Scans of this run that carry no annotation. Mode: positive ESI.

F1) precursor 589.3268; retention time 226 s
m/z	589.322	586.313	586.815	133.088	89.061	587.317	177.115	393.216	437.242	305.162	349.189	481.269	155.073	587.818	87.046	111.046	261.135	137.062	199.100	217.108	243.127	287.153
rel_int	1.00	0.55	0.31	0.26	0.20	0.14	0.08	0.07	0.07	0.05	0.05	0.05	0.05	0.04	0.04	0.04	0.04	0.04	0.04	0.04	0.04	0.03

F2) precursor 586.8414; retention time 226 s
m/z	133.088	89.061	177.115	155.073	437.242	393.216	87.045	481.270	111.046	349.189	305.162	261.136	243.127	199.100	137.062	287.154	217.108	331.182	195.126	564.302	131.072	239.153
rel_int	1.00	0.84	0.29	0.22	0.22	0.21	0.19	0.17	0.17	0.16	0.15	0.14	0.13	0.13	0.13	0.12	0.10	0.09	0.09	0.09	0.09	0.09

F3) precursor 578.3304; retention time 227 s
m/z	133.088	89.061	393.216	437.244	481.269	177.116	349.190	305.162	261.135	87.046	217.108	111.046	525.295	155.073	438.246	267.125	195.125	287.152	199.098	243.127	482.274	95.050
rel_int	1.00	0.74	0.53	0.52	0.42	0.36	0.33	0.32	0.24	0.24	0.21	0.17	0.16	0.16	0.13	0.13	0.12	0.12	0.11	0.11	0.10	0.10

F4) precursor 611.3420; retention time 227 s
m/z	611.335	608.327	608.828	609.330	133.088	89.061	437.243	393.216	609.830	349.188	305.162	261.135	481.270	586.313	177.115	217.109
rel_int	1.00	0.59	0.34	0.17	0.09	0.07	0.06	0.05	0.05	0.04	0.04	0.04	0.04	0.03	0.03	0.03

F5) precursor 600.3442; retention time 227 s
m/z	133.088	89.061	437.243	393.216	349.190	305.162	481.268	177.115	261.135	217.109	87.046	155.073	525.296	111.046	199.099	287.153	243.127	600.339	239.153	195.126	331.180	137.062
rel_int	1.00	0.80	0.46	0.43	0.37	0.35	0.34	0.33	0.32	0.21	0.20	0.18	0.16	0.16	0.13	0.13	0.12	0.11	0.11	0.10	0.10	0.10

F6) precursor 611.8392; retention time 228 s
m/z	611.837	608.828	608.327	609.329	133.088	89.061	437.243	393.216	349.188	481.270	609.831	305.162	261.135	177.115	610.327	525.297	217.108	586.313	155.073	243.127	87.046	111.046
rel_int	1.00	0.53	0.49	0.24	0.18	0.14	0.12	0.11	0.09	0.08	0.07	0.07	0.06	0.06	0.05	0.04	0.04	0.03	0.03	0.03	0.03	0.03

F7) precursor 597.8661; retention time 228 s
m/z	133.088	89.061	437.243	393.216	177.115	481.269	349.189	305.162	261.135	151.042	217.108	87.046	525.298	155.073	243.127	111.046	287.154	199.100	239.154	137.062	195.126	331.181
rel_int	1.00	0.74	0.48	0.47	0.35	0.31	0.30	0.28	0.25	0.21	0.19	0.19	0.17	0.16	0.14	0.13	0.12	0.11	0.11	0.10	0.09	0.09

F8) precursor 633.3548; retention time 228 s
m/z	633.349	630.340	630.842	631.344	133.088	89.061	437.242	631.844	393.215	349.189	305.162	177.115	261.136	481.269	608.327	217.109	155.073	525.296	181.053	87.046
rel_int	1.00	0.54	0.33	0.15	0.12	0.08	0.05	0.05	0.04	0.04	0.04	0.04	0.03	0.03	0.02	0.02	0.02	0.02	0.02	0.02

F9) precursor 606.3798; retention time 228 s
m/z	133.088	89.061	437.243	393.216	481.269	349.189	177.115	305.163	261.136	525.296	155.073	217.108	586.314	87.045	111.046	243.127	287.153	199.100	173.081	586.817	331.181	137.062
rel_int	1.00	0.76	0.51	0.38	0.36	0.33	0.32	0.29	0.26	0.20	0.19	0.18	0.17	0.16	0.14	0.13	0.12	0.11	0.10	0.10	0.09	0.09

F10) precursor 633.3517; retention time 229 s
m/z	633.349	630.340	630.842	631.343	133.088	89.061	437.243	393.215	631.845	481.269	349.189	305.162	261.135	177.115	608.329	525.297	217.108	155.073
rel_int	1.00	0.53	0.31	0.15	0.09	0.08	0.06	0.05	0.05	0.05	0.04	0.04	0.03	0.03	0.03	0.02	0.02	0.02

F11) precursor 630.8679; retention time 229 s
m/z	133.088	89.061	437.242	393.217	481.270	177.115	349.190	305.162	261.135	525.296	217.109	608.326	155.073	87.046	243.127	199.099	287.154	111.046	331.179	609.321	438.245	137.062
rel_int	1.00	0.63	0.45	0.37	0.36	0.31	0.30	0.29	0.23	0.18	0.17	0.16	0.16	0.14	0.13	0.12	0.12	0.11	0.10	0.09	0.09	0.09

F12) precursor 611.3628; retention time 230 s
m/z	133.088	89.061	608.327	177.115	608.829	155.073	87.045	609.331	111.046	137.062	243.126	287.155	437.243	199.100	393.215	195.126	239.153	134.092	113.062	331.181	175.099	481.269
rel_int	1.00	0.72	0.50	0.31	0.29	0.16	0.16	0.14	0.12	0.12	0.11	0.11	0.10	0.09	0.08	0.08	0.08	0.07	0.07	0.07	0.07	0.07

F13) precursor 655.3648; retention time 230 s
m/z	655.363	652.354	652.855	653.357	133.088	89.061	437.243	653.858	177.115	393.217	349.189	481.271	305.163	261.135	155.073	87.046	525.297	630.339	217.108	111.046
rel_int	1.00	0.56	0.34	0.16	0.15	0.10	0.06	0.05	0.05	0.05	0.05	0.04	0.04	0.03	0.03	0.03	0.02	0.02	0.02	0.02

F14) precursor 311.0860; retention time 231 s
m/z	156.080	156.014	108.046	92.051	311.087	245.108	154.064	155.072	218.027	173.061	157.082	230.084	141.056	127.052	110.062
rel_int	1.00	0.42	0.37	0.21	0.21	0.13	0.11	0.09	0.08	0.07	0.06	0.05	0.04	0.03	0.03

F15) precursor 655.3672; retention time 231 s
m/z	655.363	652.354	652.856	653.357	133.088	89.061	653.858	437.242	481.270	393.216	349.190	177.115	305.162	261.136	525.296	217.109	630.342	87.046
rel_int	1.00	0.60	0.38	0.18	0.10	0.07	0.06	0.05	0.05	0.04	0.04	0.04	0.03	0.03	0.03	0.02	0.02	0.02

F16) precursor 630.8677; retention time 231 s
m/z	133.088	89.061	177.115	87.045	155.073	437.243	111.046	481.271	137.062	287.154	393.217	199.100	243.128	349.189	331.181	131.073	113.062	175.100	195.126	525.297	283.180	305.163
rel_int	1.00	0.64	0.31	0.17	0.16	0.14	0.11	0.10	0.10	0.10	0.10	0.10	0.09	0.09	0.09	0.08	0.08	0.08	0.07	0.07	0.07	0.07

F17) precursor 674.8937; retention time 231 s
m/z	133.088	89.062	177.115	481.270	437.245	349.190	393.217	525.297	305.163	87.046	155.073	261.135	287.155	375.208	331.181	243.126	199.101	239.153	111.046	175.099	327.207	569.325
rel_int	1.00	0.56	0.39	0.27	0.26	0.22	0.22	0.17	0.17	0.14	0.12	0.12	0.12	0.10	0.10	0.09	0.09	0.09	0.09	0.09	0.08	0.08

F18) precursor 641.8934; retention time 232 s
m/z	133.088	89.062	177.115	333.068	437.243	393.216	481.269	349.190	305.162	525.295	261.135	311.086	155.074	87.046	199.100	111.046	239.152	243.127	217.108	287.154	569.325	195.125
rel_int	1.00	0.71	0.41	0.34	0.34	0.32	0.31	0.27	0.22	0.20	0.17	0.15	0.14	0.14	0.11	0.11	0.11	0.11	0.11	0.11	0.10	0.09

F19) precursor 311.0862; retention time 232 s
m/z	156.080	156.014	108.046	92.051	311.087	154.064	245.108	155.072	173.061	218.027	157.083	230.084	141.055	127.053	125.061	110.062
rel_int	1.00	0.40	0.38	0.22	0.17	0.12	0.11	0.08	0.08	0.07	0.07	0.04	0.04	0.04	0.03	0.03

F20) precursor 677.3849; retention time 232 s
m/z	677.377	674.367	674.869	675.371	133.088	89.061	437.243	675.871	481.270	177.116	393.215	349.189	305.162	525.296	261.136	155.074	217.109	287.154	652.353
rel_int	1.00	0.48	0.32	0.16	0.12	0.08	0.05	0.05	0.05	0.04	0.04	0.04	0.03	0.03	0.03	0.02	0.02	0.02	0.01

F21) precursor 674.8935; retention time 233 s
m/z	133.088	89.061	177.115	437.243	481.270	393.218	349.190	305.163	525.297	261.136	155.073	87.046	287.154	217.109	243.127	331.180	199.099	137.062	569.322	375.208	239.153	111.046
rel_int	1.00	0.61	0.38	0.29	0.28	0.25	0.23	0.22	0.19	0.17	0.15	0.13	0.13	0.12	0.12	0.10	0.10	0.09	0.09	0.09	0.08	0.08

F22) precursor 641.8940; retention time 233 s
m/z	133.088	89.061	437.243	177.116	481.270	393.217	525.298	349.189	333.067	305.162	87.047	261.135	217.108	311.087	155.073	243.128	569.323	239.153	111.046	283.180	137.063	195.127
rel_int	1.00	0.71	0.47	0.40	0.37	0.35	0.25	0.24	0.21	0.19	0.18	0.18	0.14	0.13	0.13	0.12	0.12	0.12	0.11	0.11	0.10	0.10

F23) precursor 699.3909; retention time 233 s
m/z	699.390	696.381	696.884	133.088	697.383	89.061	177.116	437.243	481.269	697.883	393.215	525.296	349.190	305.162	261.135	569.322	87.046	155.073	287.154	217.109	482.273	111.046
rel_int	1.00	0.40	0.30	0.18	0.15	0.12	0.07	0.07	0.07	0.06	0.06	0.05	0.05	0.04	0.03	0.03	0.03	0.02	0.02	0.02	0.02	0.02

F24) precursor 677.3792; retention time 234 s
m/z	677.377	674.368	674.870	133.088	675.372	89.062	481.270	437.243	393.216	525.297	177.115	675.873	349.190	305.163	261.136	569.323	87.046	217.109	287.154	155.073	137.062	111.046
rel_int	1.00	0.39	0.27	0.13	0.13	0.09	0.06	0.06	0.05	0.05	0.05	0.04	0.04	0.04	0.03	0.02	0.02	0.02	0.02	0.02	0.01	0.01

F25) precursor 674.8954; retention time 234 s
m/z	133.088	89.061	177.115	437.243	481.270	393.215	525.297	349.190	305.162	261.136	87.046	155.073	287.154	243.127	569.326	331.181	199.099	131.072	111.045	217.109	375.208	283.181
rel_int	1.00	0.60	0.35	0.33	0.30	0.26	0.23	0.21	0.18	0.16	0.16	0.12	0.11	0.11	0.10	0.10	0.09	0.09	0.09	0.09	0.08	0.07

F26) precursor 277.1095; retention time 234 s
m/z	277.109	105.035	160.116	177.122	207.033	108.048	105.072	225.047	133.103	145.100	149.101	146.101	269.077	275.183	204.049	91.057	135.116	120.083	187.077	161.137	162.092	260.165
rel_int	1.00	0.07	0.07	0.07	0.06	0.06	0.06	0.06	0.05	0.05	0.05	0.05	0.05	0.04	0.04	0.04	0.04	0.04	0.04	0.04	0.04	0.04

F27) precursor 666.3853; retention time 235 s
m/z	133.088	89.061	481.270	437.244	177.116	393.218	525.295	305.163	349.189	261.136	87.046	569.324	155.073	243.128	287.153	217.108	482.273	343.168	111.046	331.180	199.099	323.153
rel_int	1.00	0.62	0.34	0.33	0.32	0.24	0.23	0.19	0.17	0.17	0.15	0.15	0.11	0.10	0.09	0.09	0.09	0.08	0.08	0.08	0.08	0.08

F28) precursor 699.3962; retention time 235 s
m/z	699.390	696.382	696.883	697.385	133.088	89.061	437.244	481.269	393.216	697.885	525.297	177.115	349.190	305.163	261.136	569.323	217.109	87.045	438.248	526.300	287.153	482.276
rel_int	1.00	0.37	0.27	0.13	0.11	0.07	0.06	0.05	0.04	0.04	0.04	0.04	0.04	0.04	0.03	0.02	0.02	0.01	0.01	0.01	0.01	0.01

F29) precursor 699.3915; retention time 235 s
m/z	699.390	696.382	696.883	697.384	133.088	89.061	481.270	437.244	525.297	393.216	697.887	349.189	177.115	305.163	569.324	261.136	87.046	217.109	287.154	482.274	155.073	526.299
rel_int	1.00	0.35	0.25	0.13	0.11	0.07	0.06	0.06	0.05	0.05	0.04	0.04	0.04	0.04	0.03	0.03	0.02	0.02	0.02	0.01	0.01	0.01

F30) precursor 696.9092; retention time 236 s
m/z	133.088	89.061	177.116	481.270	437.244	525.297	393.216	349.190	305.163	569.323	261.137	155.073	87.046	287.153	283.180	175.100	243.127	111.046	137.062	331.183	217.108	375.207
rel_int	1.00	0.53	0.41	0.34	0.34	0.28	0.25	0.22	0.19	0.16	0.15	0.12	0.11	0.10	0.10	0.09	0.09	0.09	0.09	0.09	0.09	0.09

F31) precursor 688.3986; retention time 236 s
m/z	133.088	89.061	177.115	437.243	481.270	393.216	525.298	305.163	349.189	261.136	87.046	569.325	287.154	243.127	155.073	111.046	283.182	131.073	239.154	217.108	137.062	482.273
rel_int	1.00	0.64	0.37	0.29	0.28	0.24	0.23	0.18	0.17	0.14	0.13	0.13	0.11	0.10	0.10	0.09	0.09	0.09	0.09	0.09	0.09	0.08

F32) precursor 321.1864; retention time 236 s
m/z	150.094	136.078	168.105	108.083	178.089	126.093	196.099	83.087	151.097	169.108	233.169	109.087	261.162	275.182	137.082	134.097	319.160	285.165	122.099	307.240	127.095	132.085
rel_int	1.00	0.83	0.83	0.79	0.46	0.42	0.25	0.20	0.11	0.09	0.09	0.09	0.08	0.08	0.07	0.07	0.06	0.06	0.06	0.06	0.05	0.05

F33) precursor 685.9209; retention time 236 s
m/z	133.088	89.061	177.115	481.271	437.243	393.217	525.300	349.190	305.162	569.323	261.135	87.045	287.153	111.046	155.074	331.179	239.155	283.181	217.110	613.351	221.142	131.072
rel_int	1.00	0.64	0.41	0.35	0.34	0.28	0.24	0.24	0.18	0.15	0.15	0.11	0.10	0.10	0.10	0.09	0.09	0.09	0.09	0.08	0.08	0.08

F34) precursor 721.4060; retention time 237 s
m/z	721.405	718.396	718.897	719.399	133.088	89.061	481.270	437.243	525.297	393.217	177.116	349.190	719.901	305.163	569.325	261.137	87.046	482.273	217.109	613.351	287.154	526.300
rel_int	1.00	0.33	0.25	0.12	0.12	0.08	0.07	0.07	0.05	0.05	0.05	0.05	0.05	0.04	0.03	0.03	0.02	0.02	0.02	0.01	0.01	0.01

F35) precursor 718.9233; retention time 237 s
m/z	133.088	89.061	177.116	481.271	437.243	393.217	525.298	349.191	305.163	569.323	87.046	261.137	331.181	287.153	243.127	155.073	283.181	131.072	199.100	137.062	613.351	221.142
rel_int	1.00	0.59	0.45	0.33	0.28	0.27	0.27	0.22	0.18	0.17	0.14	0.14	0.11	0.11	0.10	0.10	0.08	0.08	0.08	0.08	0.08	0.08

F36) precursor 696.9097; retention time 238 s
m/z	133.089	89.061	177.115	87.046	155.074	481.270	437.245	525.299	131.073	239.154	111.046	175.099	137.062	393.216	349.190	287.153	134.092	331.182	375.207	99.046	113.061	199.101
rel_int	1.00	0.57	0.41	0.14	0.12	0.12	0.11	0.10	0.09	0.09	0.08	0.08	0.08	0.07	0.07	0.07	0.07	0.07	0.07	0.06	0.06	0.06

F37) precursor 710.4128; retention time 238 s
m/z	133.088	89.062	177.115	437.242	481.270	349.188	525.298	393.216	305.163	87.046	569.323	287.153	261.135	239.154	137.062	331.182	155.072	283.179	111.046	131.072	199.101	217.109
rel_int	1.00	0.62	0.40	0.25	0.23	0.19	0.19	0.16	0.15	0.14	0.13	0.10	0.10	0.10	0.09	0.09	0.08	0.08	0.08	0.07	0.07	0.07

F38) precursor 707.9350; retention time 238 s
m/z	133.088	89.061	177.115	481.271	437.243	525.296	393.215	349.189	87.047	569.325	305.164	261.136	613.350	137.062	111.046	283.179	327.208	113.062	199.099	331.179	134.092	287.154
rel_int	1.00	0.56	0.39	0.37	0.28	0.24	0.23	0.17	0.17	0.15	0.15	0.13	0.10	0.09	0.09	0.09	0.09	0.09	0.09	0.08	0.08	0.08

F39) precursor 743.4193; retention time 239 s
m/z	743.418	740.409	740.912	133.089	741.412	89.062	437.244	481.270	525.297	177.115	393.216	349.190	569.325	741.914	305.164	261.135	613.352	87.046	287.155	482.274	217.109	331.180
rel_int	1.00	0.29	0.24	0.13	0.12	0.08	0.07	0.07	0.06	0.06	0.05	0.05	0.04	0.04	0.04	0.03	0.02	0.02	0.02	0.02	0.02	0.02

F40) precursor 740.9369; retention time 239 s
m/z	133.088	89.062	177.116	481.271	437.244	525.298	393.217	349.189	569.324	305.163	87.046	261.137	155.073	331.180	287.154	613.352	243.127	221.143	482.274	419.236	375.207	137.062
rel_int	1.00	0.53	0.42	0.30	0.26	0.25	0.23	0.22	0.17	0.15	0.12	0.11	0.11	0.10	0.10	0.09	0.08	0.08	0.08	0.08	0.08	0.07

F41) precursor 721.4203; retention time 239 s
m/z	133.088	89.062	718.396	718.898	177.116	719.398	525.298	481.271	87.046	437.243	393.218	349.190	155.074	569.322	719.900	131.072	305.163	175.100	111.046	243.128	331.180	375.208
rel_int	1.00	0.65	0.51	0.45	0.36	0.20	0.16	0.16	0.15	0.13	0.11	0.11	0.10	0.10	0.09	0.09	0.08	0.08	0.08	0.08	0.07	0.07

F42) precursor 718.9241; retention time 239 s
m/z	133.089	89.061	177.115	87.045	481.271	155.072	181.053	525.298	437.244	131.073	287.154	393.216	349.187	175.100	137.062	569.324	239.155	199.101	283.180	305.162	331.184	134.092
rel_int	1.00	0.57	0.38	0.13	0.13	0.11	0.11	0.10	0.09	0.09	0.09	0.08	0.08	0.08	0.07	0.07	0.07	0.07	0.07	0.06	0.06	0.06

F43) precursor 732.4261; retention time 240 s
m/z	133.088	89.062	177.116	481.269	525.298	437.245	393.216	349.188	569.326	305.164	87.046	131.072	175.100	283.182	239.154	613.352	155.073	261.136	243.126	137.061	371.234	134.091
rel_int	1.00	0.58	0.46	0.26	0.25	0.22	0.20	0.20	0.16	0.16	0.12	0.10	0.10	0.10	0.09	0.09	0.09	0.09	0.08	0.08	0.08	0.07

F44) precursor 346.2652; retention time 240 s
m/z	196.137	142.126	160.137	155.110	346.265	125.099	173.121	109.102	60.047	214.149	211.138	189.117	140.145	99.082	97.103	107.088	193.127	171.105	232.159	133.104	178.128	212.168
rel_int	1.00	0.87	0.84	0.68	0.65	0.60	0.59	0.47	0.43	0.41	0.37	0.31	0.30	0.30	0.25	0.24	0.22	0.19	0.19	0.19	0.17	0.16

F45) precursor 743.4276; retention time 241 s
m/z	743.418	133.088	89.061	740.410	177.116	740.912	741.416	481.270	525.298	437.245	569.325	87.046	393.215	155.074	349.189	741.912	305.163	346.266	430.338	131.073	134.092	613.352
rel_int	1.00	0.49	0.26	0.25	0.19	0.18	0.11	0.08	0.08	0.08	0.06	0.06	0.06	0.05	0.05	0.05	0.05	0.04	0.04	0.04	0.04	0.04

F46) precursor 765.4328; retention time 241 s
m/z	765.432	762.422	762.924	133.088	89.061	763.425	177.116	525.298	481.271	437.243	393.216	569.325	349.189	763.928	305.163	613.351	346.264	482.274	87.046	430.338	261.135	570.327
rel_int	1.00	0.26	0.20	0.18	0.11	0.10	0.08	0.08	0.08	0.06	0.06	0.05	0.05	0.04	0.04	0.03	0.02	0.02	0.02	0.02	0.02	0.02

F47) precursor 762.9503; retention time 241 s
m/z	133.089	89.061	177.116	481.270	525.297	393.217	437.244	569.324	349.191	305.162	87.045	430.338	221.143	155.074	346.266	261.136	243.127	175.101	131.073	613.352	199.099	111.045
rel_int	1.00	0.44	0.40	0.27	0.23	0.20	0.18	0.17	0.15	0.15	0.11	0.11	0.11	0.11	0.10	0.10	0.09	0.09	0.09	0.08	0.08	0.08

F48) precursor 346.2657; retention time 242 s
m/z	160.137	155.110	173.121	196.136	346.267	125.099	142.125	109.103	60.047	189.117	211.137	107.088	140.147	214.148	135.082	232.158	95.087	97.103	99.082	293.216	81.072	119.089
rel_int	1.00	0.95	0.92	0.90	0.78	0.67	0.66	0.54	0.40	0.38	0.37	0.36	0.34	0.32	0.28	0.26	0.26	0.23	0.22	0.20	0.19	0.18

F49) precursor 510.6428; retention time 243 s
m/z	89.061	133.088	396.335	87.044	494.299	177.116	137.063	437.247	414.341	508.272	481.262	508.306	204.088	155.071	507.296	111.048	495.302	113.061	183.105	491.323	125.064	233.076
rel_int	1.00	0.99	0.33	0.32	0.32	0.31	0.27	0.17	0.17	0.15	0.15	0.15	0.14	0.14	0.13	0.12	0.12	0.12	0.11	0.11	0.11	0.10

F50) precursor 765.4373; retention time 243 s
m/z	765.433	133.089	89.062	762.423	346.266	762.926	177.115	763.420	569.321	525.300	393.216	481.269	87.046	137.062	437.250	347.265	349.190	613.354	331.183	155.073	199.100	134.090
rel_int	1.00	0.48	0.36	0.27	0.27	0.26	0.22	0.09	0.09	0.09	0.08	0.08	0.07	0.07	0.06	0.06	0.06	0.06	0.06	0.05	0.05	0.05

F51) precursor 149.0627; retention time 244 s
m/z	105.036	77.041	95.052	149.064	91.056	106.046	78.045
rel_int	1.00	0.41	0.23	0.14	0.06	0.06	0.05

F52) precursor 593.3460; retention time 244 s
m/z	344.179	343.172	593.345	468.258	469.265	345.183	470.269	591.328
rel_int	1.00	0.77	0.45	0.27	0.23	0.23	0.07	0.07

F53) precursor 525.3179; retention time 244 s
m/z	133.088	89.062	177.115	523.302	523.264	481.272	87.045	437.245	523.228	137.063	343.229	195.126	233.082	155.075	134.092	261.136	151.078	305.165	393.215	277.095	349.190	505.346
rel_int	1.00	0.82	0.34	0.27	0.24	0.18	0.18	0.16	0.14	0.14	0.13	0.12	0.10	0.10	0.10	0.09	0.09	0.09	0.09	0.08	0.08	0.08

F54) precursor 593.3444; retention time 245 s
m/z	344.179	343.172	593.344	345.183	468.258	469.265	470.271	591.328
rel_int	1.00	0.75	0.32	0.23	0.21	0.18	0.09	0.08

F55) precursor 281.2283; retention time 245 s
m/z	263.217	281.228	235.222	264.220	152.134	165.142	151.126	236.226
rel_int	1.00	0.65	0.17	0.15	0.13	0.06	0.03	0.03

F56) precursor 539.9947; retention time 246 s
m/z	133.089	89.061	537.318	538.343	87.046	525.296	481.270	537.271	177.116	155.075	349.190	437.245	137.063	393.219	135.084	123.083	147.120	233.081	325.150	137.098	331.160	180.104
rel_int	1.00	0.62	0.59	0.32	0.28	0.24	0.23	0.23	0.23	0.15	0.15	0.11	0.11	0.10	0.10	0.10	0.09	0.09	0.09	0.08	0.08	0.08

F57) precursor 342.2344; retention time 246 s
m/z	198.153	342.232	180.143	210.117	164.110	228.127	105.035	182.121	136.115	137.063	95.086	163.079	81.072	155.110	135.083	154.125	340.216	163.115	123.120	137.098	296.226	147.084
rel_int	1.00	0.24	0.22	0.21	0.20	0.20	0.19	0.19	0.18	0.17	0.15	0.15	0.14	0.13	0.13	0.13	0.12	0.12	0.12	0.12	0.11	0.10

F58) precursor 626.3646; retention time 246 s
m/z	623.043	624.045	626.362	133.089	541.019	89.061	468.257	622.042	177.115	479.003	593.341	559.033
rel_int	1.00	0.27	0.15	0.12	0.10	0.08	0.06	0.06	0.05	0.04	0.04	0.03

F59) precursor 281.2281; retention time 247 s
m/z	263.217	281.228	235.221	264.221	152.133	165.142	236.225
rel_int	1.00	0.62	0.18	0.16	0.11	0.06	0.03

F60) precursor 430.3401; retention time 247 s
m/z	430.340	128.073	161.136	273.226	255.218	100.078	140.110	156.107	129.076	412.330	147.121	158.122	159.120	173.136	133.089
rel_int	1.00	0.20	0.03	0.03	0.02	0.02	0.02	0.01	0.01	0.01	0.01	0.01	0.01	0.01	0.01

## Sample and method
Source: Homo sapiens
Acquired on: impact
Preparation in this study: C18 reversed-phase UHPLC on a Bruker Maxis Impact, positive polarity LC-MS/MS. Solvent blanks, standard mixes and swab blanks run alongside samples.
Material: Stool
Method: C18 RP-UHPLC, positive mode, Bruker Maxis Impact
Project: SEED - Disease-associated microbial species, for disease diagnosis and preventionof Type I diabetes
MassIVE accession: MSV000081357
